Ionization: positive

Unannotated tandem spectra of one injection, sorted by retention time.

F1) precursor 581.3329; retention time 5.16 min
m/z: 109.1053,151.1104,215.1325,227.1208,265.1340,337.1962,347.2347,349.1946,369.1886,398.2920,431.2316,561.3186,578.3175,579.3478
norm. int.: 13,16,17,13,14,13,12,13,12,25,12,13,19,100

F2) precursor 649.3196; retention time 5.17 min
m/z: 157.1208,177.1127,192.1217,227.1275,249.1121,335.2197,336.1942,337.1019,339.2448,645.4060,646.3483,646.4070,647.3631,649.3170
norm. int.: 13,11,12,16,15,50,12,17,12,13,33,23,40,100

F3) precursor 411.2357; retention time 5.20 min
m/z: 133.1067,147.0419,161.0992,201.1535,211.0903,223.1334,279.1218,377.2327,382.1215,393.2541,409.2169,409.2722,409.3132,411.2360
norm. int.: 6,6,6,7,7,6,6,6,6,5,10,5,10,100

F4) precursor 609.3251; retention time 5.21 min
m/z: 107.0425,125.0941,133.0873,191.1068,193.0447,199.1381,421.2188,427.3587,549.3603,591.3349,606.3801,607.3446,607.3967,609.3271
norm. int.: 7,9,9,6,6,6,10,8,7,6,22,39,22,100

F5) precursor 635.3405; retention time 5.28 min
m/z: 137.1347,299.2561,319.2308,323.2422,337.2396,339.1927,447.2312,477.2634,503.2563,631.3527,632.3631,633.3588,633.4053,635.3362
norm. int.: 8,10,15,8,9,9,8,10,8,11,23,46,37,100

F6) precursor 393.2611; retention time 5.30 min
m/z: 119.0887,135.1158,171.1170,174.1401,225.1011,244.1142,247.1647,257.1963,261.1512,289.1543,299.2452,369.1368,391.2483,393.2621
norm. int.: 9,9,6,6,8,6,8,6,7,6,6,7,14,100

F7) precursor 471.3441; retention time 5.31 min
m/z: 133.1086,155.1424,156.1495,157.1049,211.1368,227.0534,241.1064,325.2220,384.2081,453.3432,468.3326,469.2058,469.2780,469.3203
norm. int.: 61,56,64,53,60,58,49,58,58,60,100,52,51,97

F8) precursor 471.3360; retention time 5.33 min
m/z: 87.0424,147.0814,163.1176,229.1607,262.1703,369.1392,405.1501,428.1762,435.3309,453.3342,468.3070,469.2374,469.3120,471.3292
norm. int.: 7,8,8,8,8,10,10,10,11,14,9,9,16,100

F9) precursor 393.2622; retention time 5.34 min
m/z: 119.0860,171.0714,195.0684,209.0886,264.3320,290.1619,307.1618,364.1915,374.2805,377.2684,387.1974,391.2379,391.2669,393.2579
norm. int.: 5,6,6,5,6,5,5,7,6,7,5,12,10,100

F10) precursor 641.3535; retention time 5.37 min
m/z: 89.0607,141.0951,163.1103,227.1300,333.2034,397.2195,398.2243,415.2327,416.2315,453.2523,623.3478,639.2929,639.3558,639.4141
norm. int.: 24,15,15,100,23,28,15,31,16,35,39,15,21,17

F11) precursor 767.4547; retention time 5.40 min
m/z: 171.1017,189.0415,215.1288,241.1531,437.2184,579.3530,763.4423,764.4236,764.5214,764.9627,765.3184,765.4407,765.4995,767.4628
norm. int.: 11,6,9,6,12,5,13,14,5,10,7,36,13,100

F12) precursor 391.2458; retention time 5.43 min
m/z: 93.0674,137.0971,153.0893,196.0895,199.1046,199.1659,243.1257,245.0722,277.0323,278.2081,299.0972,367.1805,380.1964,391.2445
norm. int.: 5,5,5,4,4,5,5,5,5,4,4,5,4,100

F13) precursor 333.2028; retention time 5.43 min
m/z: 81.0703,156.0612,167.0820,175.0513,189.0590,227.2042,247.0585,250.1273,252.1506,274.1843,322.1534,331.1921,331.2210,333.2074
norm. int.: 10,6,5,5,6,5,5,7,7,6,7,5,8,100

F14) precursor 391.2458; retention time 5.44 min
m/z: 106.0882,121.1079,127.1083,157.1070,209.0477,227.0559,263.0814,275.2003,297.1248,370.1438,374.2411,389.2336,389.2718,391.2455
norm. int.: 4,3,4,4,4,4,5,5,4,4,4,8,4,100

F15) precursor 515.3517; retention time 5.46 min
m/z: 95.0865,127.0779,181.1215,184.0782,223.0545,227.1279,227.1659,245.1012,275.2039,425.3138,512.3298,513.2883,513.3419,515.3553
norm. int.: 5,5,5,6,4,5,5,5,6,5,11,15,26,100

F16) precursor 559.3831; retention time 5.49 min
m/z: 99.0427,167.1053,227.1310,231.1215,245.1382,370.2418,371.2108,445.2590,523.3647,539.3302,556.3880,557.2963,557.3573,559.3817
norm. int.: 6,6,15,7,11,6,6,6,8,6,6,9,26,100

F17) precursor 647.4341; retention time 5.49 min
m/z: 151.1095,167.1084,173.1295,175.0723,177.1156,215.1287,231.1209,259.1658,609.4114,644.4223,645.3209,645.3584,645.4139,647.4315
norm. int.: 10,10,9,10,11,12,9,13,10,20,12,24,58,100

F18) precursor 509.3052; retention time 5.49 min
m/z: 123.1201,139.1105,149.0632,199.1316,231.1825,249.1737,289.1823,310.1944,369.2278,457.3664,506.7721,507.2931,507.3338,509.3096
norm. int.: 9,15,10,13,11,12,11,11,9,10,9,32,23,100

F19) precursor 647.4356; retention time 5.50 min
m/z: 89.0592,177.1170,199.1351,229.1609,333.2063,336.2190,435.2653,609.4269,610.4220,627.4376,644.4113,645.4048,645.4516,647.4318
norm. int.: 10,10,11,11,10,11,10,14,12,10,23,56,16,100

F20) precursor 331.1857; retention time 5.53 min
m/z: 111.0463,121.1005,135.1115,141.1278,143.1437,179.1246,223.1316,237.1831,243.0548,297.0996,328.2278,329.1787,329.2152,331.1904
norm. int.: 9,18,9,7,10,9,9,9,7,16,8,13,10,100

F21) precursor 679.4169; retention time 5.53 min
m/z: 133.0865,184.0718,191.1433,227.2024,333.2025,491.3149,492.3105,669.4102,676.4238,676.9032,677.3549,677.3812,677.4301,679.4205
norm. int.: 7,10,7,24,8,20,7,7,14,7,31,26,18,100

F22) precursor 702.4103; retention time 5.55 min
m/z: 133.0671,133.0867,199.1328,215.1333,227.1983,245.1497,335.2194,375.2002,391.2473,681.4008,683.4421,699.4085,700.4177,702.4097
norm. int.: 15,12,16,16,48,13,12,12,23,12,12,58,30,100

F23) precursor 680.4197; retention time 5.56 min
m/z: 133.0848,177.1176,184.0722,227.1302,273.1470,437.2553,491.3116,677.3563,677.4011,677.8752,678.3593,678.4010,678.4825,678.8913
norm. int.: 41,16,17,19,15,15,28,100,53,23,30,52,26,15

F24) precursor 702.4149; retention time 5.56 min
m/z: 99.0398,133.0868,199.1346,215.1301,227.1998,391.2584,530.3303,683.3935,699.4012,699.4691,699.9022,700.4094,700.4690,702.4098
norm. int.: 23,20,22,21,32,29,18,26,72,20,39,28,21,100

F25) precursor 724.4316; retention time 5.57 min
m/z: 133.0854,184.0690,189.1139,215.1319,227.2008,243.1620,275.1939,334.2071,481.2618,713.4343,721.4182,721.9213,722.4276,722.8878
norm. int.: 56,21,22,27,100,21,29,21,24,32,91,48,64,24

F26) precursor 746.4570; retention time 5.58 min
m/z: 133.0833,215.1271,227.1287,227.2045,415.2330,509.3094,555.3445,575.3261,711.4351,743.4244,743.9352,744.3530,744.4382,744.9453
norm. int.: 27,22,29,91,24,24,22,23,24,100,32,22,48,33

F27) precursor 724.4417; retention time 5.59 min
m/z: 109.1006,133.0871,227.2011,228.2029,245.1405,265.1680,463.2629,713.4373,721.4092,721.4978,721.9218,722.3911,722.4429,722.9323
norm. int.: 15,34,96,31,13,13,16,13,100,19,30,24,26,16

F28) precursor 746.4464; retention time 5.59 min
m/z: 87.0445,125.0946,227.1343,227.2018,375.1976,397.2196,415.2382,419.2447,465.3011,707.4492,735.4260,743.4160,743.9300,744.4441
norm. int.: 17,21,15,100,17,22,22,15,16,20,16,43,38,18

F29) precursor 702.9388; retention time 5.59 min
m/z: 89.0586,95.0873,131.0699,133.0875,137.0942,184.0720,227.2007,287.1446,515.2951,699.4114,699.9023,699.9446,700.4163,701.4111
norm. int.: 49,23,21,28,24,35,100,21,21,34,42,21,22,80

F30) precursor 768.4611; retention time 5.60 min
m/z: 133.0868,161.1005,199.1320,227.2017,409.2224,535.8123,668.0625,747.4255,758.4401,765.4406,765.9636,766.4058,766.4488,766.9539
norm. int.: 10,7,11,59,7,6,7,7,9,100,13,26,33,13

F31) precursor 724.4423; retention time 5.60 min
m/z: 133.0849,167.1057,177.1085,225.1473,227.1256,227.1996,228.2001,535.3262,721.3698,721.4191,721.9260,722.3142,722.4322,722.9250
norm. int.: 19,25,28,18,27,86,21,17,18,100,34,21,70,28

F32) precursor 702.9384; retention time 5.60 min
m/z: 163.1146,199.1218,215.1395,227.1270,227.2001,228.2065,321.2455,391.2500,416.2311,665.4106,699.3969,699.9027,700.4234,701.3961
norm. int.: 18,20,16,16,100,24,18,20,20,18,36,22,69,48

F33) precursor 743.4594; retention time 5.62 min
m/z: 171.1029,227.1278,227.2020,243.1245,275.1974,399.2366,415.2325,537.3447,538.3320,569.3317,707.4299,725.4415,740.4382,741.4315
norm. int.: 23,63,100,23,24,27,63,35,24,29,34,24,24,32

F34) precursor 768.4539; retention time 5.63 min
m/z: 87.0441,89.0564,133.0871,215.1316,227.2030,535.2390,577.3466,723.4044,749.4246,757.4545,764.4464,765.4429,765.9651,766.4545
norm. int.: 8,7,8,10,52,6,9,7,7,8,7,100,22,41

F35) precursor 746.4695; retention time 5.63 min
m/z: 125.0969,133.0848,189.1108,215.1293,227.1284,227.1987,275.2176,399.2364,415.2308,455.2787,708.4403,743.4302,743.9291,744.4286
norm. int.: 22,28,27,22,100,89,21,41,76,32,27,40,26,44

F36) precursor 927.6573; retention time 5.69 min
m/z: 215.1296,316.2869,317.1806,335.1902,336.1934,353.1974,354.1982,631.4272,923.5960,924.5199,924.5928,925.5272,925.5931,925.6462
norm. int.: 15,13,43,54,16,57,10,53,100,30,67,21,30,12

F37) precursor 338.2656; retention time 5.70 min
m/z: 99.0455,101.0578,151.1095,159.0337,163.1443,172.9319,189.1100,221.1266,259.1691,318.2369,321.2413,323.2531,336.2189,338.2636
norm. int.: 10,9,14,8,16,10,8,9,8,8,20,8,10,100

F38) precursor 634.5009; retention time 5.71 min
m/z: 316.2820,335.1935,338.2680,339.2718,353.1977,354.2014,596.4113,614.4170,614.4460,631.3364,631.4064,632.3716,632.4218,632.8460
norm. int.: 33,38,100,28,27,14,12,13,12,14,31,14,13,14

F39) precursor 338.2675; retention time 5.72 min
m/z: 95.0822,101.0592,123.0819,162.9935,193.1609,203.1307,209.1487,211.1073,223.2024,267.1795,281.1124,321.2393,323.2217,338.2643
norm. int.: 5,8,10,5,7,11,10,7,5,6,8,11,6,100

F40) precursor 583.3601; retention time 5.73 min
m/z: 95.0830,123.1175,163.1107,245.2260,279.2333,307.2623,352.6937,547.3750,564.3297,564.8533,580.3502,580.8427,581.3287,583.3537
norm. int.: 11,15,11,10,16,38,10,11,11,10,28,21,52,100

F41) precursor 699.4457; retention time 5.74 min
m/z: 161.1327,215.1239,227.0653,229.0761,275.1955,387.2137,509.3528,605.4054,629.3835,695.8901,696.3998,697.4128,697.4523,699.4479
norm. int.: 8,8,9,8,9,9,8,10,8,9,13,28,19,100

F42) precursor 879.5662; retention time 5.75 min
m/z: 135.1176,177.1102,199.1542,301.1125,493.2925,505.2680,781.5271,875.4886,875.5482,876.0269,876.5015,876.5665,877.5023,879.5651
norm. int.: 5,7,5,5,4,5,6,6,5,4,5,5,12,100

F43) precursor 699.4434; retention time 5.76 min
m/z: 89.0609,167.1065,215.1289,307.2637,335.1904,359.2272,361.2392,605.4169,680.4079,695.4360,695.9084,696.4266,697.3987,699.4451
norm. int.: 7,7,9,8,7,6,8,9,7,12,6,10,49,100

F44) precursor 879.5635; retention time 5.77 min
m/z: 163.1129,173.0954,179.1102,227.1299,405.2603,465.2236,781.5443,874.0704,875.9954,876.4639,876.5292,877.4731,877.5435,879.5646
norm. int.: 7,8,7,6,6,7,14,7,6,9,14,15,17,100

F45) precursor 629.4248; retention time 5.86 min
m/z: 215.1294,307.2601,317.2087,318.2118,323.2563,335.2180,351.1824,625.3972,626.3819,626.8699,627.3829,627.4379,627.8647,629.4207
norm. int.: 11,8,15,8,7,21,9,8,35,15,39,7,10,100

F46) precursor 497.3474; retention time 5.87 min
m/z: 97.0646,133.0876,184.0742,227.1294,230.1309,263.1478,307.2513,446.2835,479.3419,494.3277,495.2978,495.3263,495.8099,497.3436
norm. int.: 3,2,16,3,2,3,3,3,3,7,5,9,3,100

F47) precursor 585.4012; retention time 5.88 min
m/z: 185.1176,215.1251,277.2141,291.1896,293.2097,295.2310,307.2595,317.2069,318.2105,582.3481,582.8508,583.2869,583.3525,585.3962
norm. int.: 3,4,6,5,4,4,4,23,5,23,7,7,17,100

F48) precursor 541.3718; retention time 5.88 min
m/z: 89.0587,125.0919,161.1279,165.0909,279.1939,339.2152,357.2284,383.2127,395.2049,527.3126,538.3398,538.8196,539.3181,541.3713
norm. int.: 4,4,4,3,3,4,3,3,4,3,8,7,34,100

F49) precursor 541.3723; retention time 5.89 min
m/z: 125.0930,153.0901,187.1335,189.1112,209.1496,213.1156,227.1258,317.2040,323.2598,527.3304,538.3279,538.8180,539.3159,541.3704
norm. int.: 8,5,4,3,4,5,8,4,4,5,17,6,28,100

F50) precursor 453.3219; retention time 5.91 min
m/z: 121.1390,140.1064,147.1171,201.1227,207.0345,277.2185,307.2600,334.1404,433.1871,437.3429,451.2144,451.2607,451.3035,453.3180
norm. int.: 4,4,9,5,5,5,7,5,5,7,5,5,9,100

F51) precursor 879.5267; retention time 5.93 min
m/z: 215.1310,265.1414,313.2714,583.2653,860.5339,875.5051,875.5580,875.6124,876.0056,876.4783,876.5516,877.5471,878.0193,879.5292
norm. int.: 2,2,3,2,2,4,3,3,4,4,4,44,3,100

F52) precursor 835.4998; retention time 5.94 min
m/z: 143.1051,229.1467,277.2147,293.2149,652.5369,831.4224,831.5046,831.5533,832.4633,832.4879,833.4327,833.5231,833.9669,835.5037
norm. int.: 2,2,3,2,3,2,3,3,4,5,5,29,3,100

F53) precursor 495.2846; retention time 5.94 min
m/z: 89.0604,95.0860,97.1021,177.1613,184.0749,205.0820,227.2024,307.2643,323.2664,378.3187,477.3182,479.3477,492.2826,493.3137
norm. int.: 10,10,15,13,100,13,80,17,11,10,10,10,12,97

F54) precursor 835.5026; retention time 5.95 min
m/z: 133.0842,215.1268,227.1998,375.2592,477.2559,541.3441,652.3549,831.4585,831.4979,831.5478,832.4924,832.5509,833.5217,835.5035
norm. int.: 2,2,2,1,2,2,2,2,2,3,3,2,20,100

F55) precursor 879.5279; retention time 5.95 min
m/z: 215.1312,228.2043,259.1564,265.2148,293.2210,522.3986,589.3084,875.4822,875.5282,875.5812,876.5122,876.5781,877.5538,879.5283
norm. int.: 2,2,3,2,2,2,2,4,3,3,7,4,28,100

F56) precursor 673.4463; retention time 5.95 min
m/z: 133.0900,159.1187,215.1332,307.2663,457.2528,467.3141,468.3262,485.3352,653.3857,670.4169,670.9039,671.3858,671.4440,673.4494
norm. int.: 8,7,5,14,5,12,10,7,7,8,5,13,10,100

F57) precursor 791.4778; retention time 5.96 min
m/z: 95.0845,133.0848,221.1366,253.1472,317.2067,323.2567,425.2456,787.4691,787.5183,787.9695,788.4505,788.5010,789.5004,791.4775
norm. int.: 2,3,4,2,2,3,2,4,5,2,4,3,14,100

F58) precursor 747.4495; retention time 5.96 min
m/z: 89.0551,123.1151,133.0814,173.1191,227.1234,227.1995,691.3961,731.4601,733.4358,744.3752,744.4718,745.4745,745.9266,747.4485
norm. int.: 3,2,3,3,4,2,2,2,2,3,3,18,3,100

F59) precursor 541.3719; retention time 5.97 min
m/z: 109.0980,171.1044,180.1218,227.2025,228.2041,247.1287,307.2632,317.2133,527.3275,538.3448,539.3201,539.3505,539.8023,541.3705
norm. int.: 2,3,2,3,2,3,5,3,3,7,14,12,2,100

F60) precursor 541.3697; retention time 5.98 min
m/z: 89.0612,93.0666,209.1218,227.1310,227.1872,307.2646,310.2086,525.3560,538.3154,538.3632,538.8193,539.3452,539.8151,541.3708
norm. int.: 2,2,2,2,2,5,1,2,4,2,4,16,4,100
